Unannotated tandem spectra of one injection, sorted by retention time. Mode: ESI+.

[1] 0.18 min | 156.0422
{72.9374, 665}
{74.0967, 126}
{90.9477, 279}
{108.9583, 60}
{113.9637, 999}
{114.9485, 21}
{114.9660, 48}
{115.9639, 75}
{130.0626, 92}
{131.9743, 636}
{132.9589, 93}
{133.9747, 26}
{150.9688, 26}
{156.0422, 675}

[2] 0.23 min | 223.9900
{78.9558, 29}
{85.0285, 43}
{97.0288, 31}
{98.9754, 41}
{104.9922, 33}
{110.0135, 48}
{119.0190, 32}
{122.0135, 81}
{128.0132, 46}
{128.9858, 32}
{131.0191, 199}
{134.0137, 31}
{134.9987, 30}
{137.0190, 430}
{138.0179, 43}
{143.0191, 458}
{144.0176, 30}
{144.9817, 30}
{149.0193, 113}
{152.0246, 149}
{155.0192, 43}
{157.0350, 37}
{158.0246, 75}
{161.0298, 142}
{162.9778, 34}
{162.9929, 85}
{164.0242, 74}
{173.0296, 217}
{179.0303, 29}
{182.0352, 196}
{190.9888, 328}
{200.9736, 107}
{201.0084, 31}
{218.9837, 999}
{219.0183, 44}
{219.9847, 118}

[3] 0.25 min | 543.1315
{158.9641, 10}
{173.0291, 7}
{198.8608, 6}
{200.9752, 62}
{245.0508, 20}
{262.0445, 8}
{313.0610, 6}
{363.0714, 10}
{381.0793, 275}
{382.0822, 13}
{427.4084, 7}
{485.3021, 98}
{486.3082, 10}
{543.1325, 999}

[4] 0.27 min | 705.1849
{85.0285, 59}
{97.0283, 25}
{127.0388, 29}
{158.9959, 24}
{170.0329, 23}
{170.9965, 28}
{177.0074, 22}
{189.0079, 24}
{191.0400, 49}
{200.0447, 32}
{201.0075, 54}
{219.0177, 60}
{243.0185, 54}
{245.0506, 24}
{261.0287, 65}
{272.0657, 73}
{279.0392, 77}
{281.0715, 91}
{291.0377, 21}
{305.0731, 21}
{313.0616, 21}
{321.0500, 56}
{334.0652, 68}
{362.0967, 119}
{363.0593, 182}
{363.0963, 26}
{381.0709, 83}
{423.0814, 999}
{424.0862, 70}
{441.0897, 61}
{485.3022, 121}
{543.1300, 184}
{705.1840, 237}

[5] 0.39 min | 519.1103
{69.0334, 54}
{72.0959, 49}
{85.0284, 87}
{96.0652, 59}
{219.0180, 142}
{237.0284, 63}
{273.2178, 69}
{304.2700, 72}
{485.3058, 102}
{519.1082, 999}

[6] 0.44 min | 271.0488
{56.9653, 132}
{68.0497, 23}
{85.0285, 23}
{99.0439, 26}
{109.0285, 29}
{129.0224, 60}
{136.0759, 40}
{147.0329, 88}
{154.0862, 85}
{155.0014, 105}
{170.0577, 27}
{173.0123, 999}
{174.0159, 24}
{191.0228, 837}
{192.0262, 24}
{209.0327, 35}
{212.1284, 265}
{213.1316, 60}
{227.0375, 30}
{271.0470, 102}

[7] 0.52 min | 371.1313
{69.0335, 29}
{83.0490, 32}
{89.0598, 68}
{127.0405, 30}
{133.0856, 38}
{198.0763, 69}
{205.0473, 798}
{209.8975, 34}
{233.0688, 54}
{266.0758, 694}
{339.1039, 451}
{371.1317, 999}

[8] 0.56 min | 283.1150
{70.0653, 25}
{73.0283, 18}
{85.0282, 18}
{89.0596, 24}
{91.0046, 20}
{95.0491, 29}
{97.0651, 17}
{109.0656, 19}
{126.0546, 21}
{137.0594, 18}
{151.0393, 24}
{167.0686, 20}
{192.0686, 19}
{193.0492, 25}
{200.9842, 23}
{217.0160, 37}
{261.0057, 33}
{264.0936, 19}
{264.1248, 23}
{265.1033, 21}
{266.1007, 20}
{283.1144, 999}

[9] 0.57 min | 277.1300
{207.0322, 25}
{259.1152, 999}
{260.1190, 53}

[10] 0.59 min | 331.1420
{56.9652, 36}
{77.9222, 25}
{96.0871, 24}
{115.0071, 30}
{118.0122, 23}
{123.0443, 27}
{130.9791, 89}
{131.0013, 35}
{133.0173, 32}
{140.1637, 27}
{146.9734, 40}
{148.9898, 100}
{149.0134, 24}
{151.0276, 33}
{151.0394, 31}
{171.0329, 53}
{173.1292, 25}
{185.0488, 344}
{187.0049, 36}
{189.0434, 200}
{191.0590, 344}
{197.0483, 226}
{203.0600, 376}
{205.0169, 111}
{207.0325, 258}
{209.0706, 41}
{215.0244, 285}
{215.0591, 999}
{215.0796, 46}
{233.0331, 141}
{233.0701, 218}
{287.1159, 99}
{301.1330, 145}
{313.0959, 25}
{324.9964, 25}
{331.1404, 822}

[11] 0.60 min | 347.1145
{72.9375, 43}
{90.9480, 26}
{123.0440, 23}
{130.9790, 329}
{146.9739, 221}
{148.9897, 413}
{164.9848, 50}
{187.0052, 166}
{189.0203, 77}
{191.0594, 21}
{205.0161, 410}
{207.0315, 999}
{213.0211, 186}
{215.0883, 86}
{230.0490, 20}
{231.0311, 127}
{303.0875, 50}

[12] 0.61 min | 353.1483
{56.9654, 23}
{99.0445, 24}
{133.0174, 72}
{151.0282, 26}
{189.0443, 115}
{191.0589, 444}
{192.0639, 22}
{209.0702, 103}
{219.0329, 33}
{219.0541, 999}
{220.0587, 27}
{237.0644, 108}
{307.1418, 153}

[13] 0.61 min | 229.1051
{56.9652, 27}
{70.0653, 23}
{72.9374, 68}
{81.0700, 29}
{83.0491, 32}
{84.9599, 23}
{90.9478, 101}
{97.0651, 31}
{104.1066, 26}
{111.0440, 23}
{113.9634, 38}
{116.9639, 21}
{128.9633, 25}
{130.9790, 85}
{132.9583, 24}
{137.0598, 23}
{142.0858, 26}
{146.9741, 103}
{148.9893, 64}
{150.9694, 27}
{154.9787, 29}
{156.9943, 22}
{167.0705, 999}
{168.0744, 30}
{171.0629, 794}
{187.0055, 35}
{188.9856, 23}
{193.0862, 28}
{201.0432, 70}
{205.0157, 90}
{207.0323, 66}
{210.1115, 29}
{211.0960, 21}
{219.0547, 32}
{227.0001, 216}
{229.1050, 933}

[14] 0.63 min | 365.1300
{91.9255, 85}
{130.8226, 79}
{130.9790, 204}
{146.9740, 86}
{148.9898, 391}
{187.0063, 125}
{189.0425, 79}
{191.0586, 150}
{203.0523, 148}
{205.0160, 340}
{207.0315, 999}
{209.0701, 89}
{213.0212, 185}
{347.1157, 838}

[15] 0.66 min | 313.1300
{85.0649, 44}
{151.0395, 75}
{179.8846, 44}
{181.0501, 43}
{187.0277, 93}
{205.0379, 52}
{215.0585, 100}
{233.0697, 73}
{233.2483, 41}
{295.1135, 44}
{313.1255, 999}

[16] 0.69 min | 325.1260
{149.0598, 41}
{189.0446, 47}
{293.0629, 68}
{325.1260, 999}

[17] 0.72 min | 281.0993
{83.1021, 17}
{95.0487, 18}
{97.0289, 31}
{174.9691, 26}
{181.0480, 23}
{186.9686, 27}
{234.9904, 31}
{251.0908, 29}
{253.0000, 27}
{281.1000, 999}

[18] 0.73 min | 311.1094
{121.0471, 35}
{311.1099, 999}

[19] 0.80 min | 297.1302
{55.9346, 17}
{116.9633, 19}
{125.0960, 32}
{154.9419, 92}
{172.9527, 152}
{172.9898, 31}
{179.0688, 21}
{190.9629, 39}
{199.0640, 74}
{200.0118, 24}
{215.0357, 23}
{217.0749, 39}
{224.0002, 93}
{239.0217, 153}
{253.0016, 41}
{257.0331, 262}
{258.0348, 23}
{267.0184, 31}
{269.0342, 68}
{275.0442, 70}
{279.0299, 138}
{285.0264, 129}
{287.0443, 45}
{297.1307, 999}

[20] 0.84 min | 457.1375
{102.9109, 23}
{125.0961, 50}
{143.1068, 47}
{172.9516, 26}
{197.1618, 24}
{199.0642, 180}
{217.0747, 210}
{245.0696, 94}
{279.0298, 245}
{297.0372, 999}
{315.0422, 309}
{394.7375, 25}
{396.8593, 25}
{421.3722, 27}

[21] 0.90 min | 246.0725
{56.9652, 85}
{84.9597, 85}
{147.0329, 39}
{159.0326, 54}
{173.0486, 47}
{187.0967, 34}
{199.0641, 769}
{200.0677, 107}
{217.0749, 999}
{218.0781, 168}
{227.0589, 167}
{228.0631, 33}
{235.0850, 84}
{246.0728, 63}

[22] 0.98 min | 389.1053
{57.0205, 30}
{69.0926, 30}
{77.9886, 37}
{125.0103, 33}
{139.0016, 30}
{194.1404, 33}
{196.7984, 39}
{231.0309, 62}
{273.0422, 47}
{329.0831, 66}
{389.1055, 999}

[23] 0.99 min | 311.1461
{61.0930, 54}
{97.0650, 70}
{181.0854, 74}
{205.0179, 59}
{213.0211, 334}
{231.0322, 328}
{231.9681, 74}
{267.1187, 74}
{311.1463, 999}

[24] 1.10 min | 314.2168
{87.0442, 999}
{131.0700, 153}
{142.9388, 96}
{151.0389, 107}
{193.0504, 132}
{219.1222, 314}
{237.1343, 130}
{265.9528, 75}
{266.9960, 229}
{269.9834, 119}

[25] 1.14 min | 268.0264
{72.9371, 20}
{90.9476, 29}
{109.0647, 23}
{201.0204, 26}
{209.0789, 65}
{226.9998, 90}
{245.0106, 999}
{246.0143, 26}
{263.0202, 95}

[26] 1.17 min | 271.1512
{73.0284, 17}
{84.9601, 20}
{112.8701, 18}
{125.0596, 39}
{135.0799, 20}
{137.0591, 23}
{151.0388, 74}
{153.0547, 100}
{165.0179, 44}
{165.0551, 29}
{179.0336, 36}
{183.0294, 39}
{183.0653, 24}
{193.0500, 29}
{197.0443, 254}
{211.0051, 23}
{211.0599, 46}
{223.0070, 20}
{225.0220, 36}
{243.0535, 70}
{253.0144, 28}
{253.0689, 31}
{253.1068, 23}
{271.1511, 999}

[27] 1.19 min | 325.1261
{51.0762, 43}
{90.0005, 64}
{97.1033, 51}
{162.0563, 67}
{171.9428, 59}
{183.0101, 55}
{193.9001, 51}
{245.0102, 339}
{307.8447, 53}
{325.1257, 999}

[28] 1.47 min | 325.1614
{76.8777, 35}
{89.9242, 33}
{147.8867, 42}
{181.0500, 53}
{202.8030, 40}
{210.9691, 153}
{228.9790, 70}
{252.9797, 60}
{264.9799, 55}
{307.1516, 54}
{325.1627, 999}

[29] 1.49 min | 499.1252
{65.0377, 38}
{77.9029, 40}
{129.1108, 44}
{153.0500, 45}
{174.9681, 67}
{213.0354, 51}
{217.0679, 174}
{275.0729, 542}
{293.0832, 999}
{319.0640, 73}
{337.0736, 581}
{379.0853, 858}
{391.0851, 78}

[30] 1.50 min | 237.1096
{55.9350, 21}
{56.9653, 27}
{69.0702, 26}
{72.9372, 28}
{82.0555, 26}
{90.9481, 39}
{97.0294, 24}
{105.0699, 26}
{109.0647, 61}
{121.0649, 23}
{134.9037, 47}
{135.0804, 28}
{138.9844, 42}
{142.9793, 47}
{177.0546, 32}
{183.0106, 57}
{196.9004, 27}
{214.9146, 55}
{219.1017, 46}
{226.8929, 49}
{237.1100, 999}

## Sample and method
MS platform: Q Exactive
Run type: blank
Method: C18 RP-UHPLC Q Exactive positive
Data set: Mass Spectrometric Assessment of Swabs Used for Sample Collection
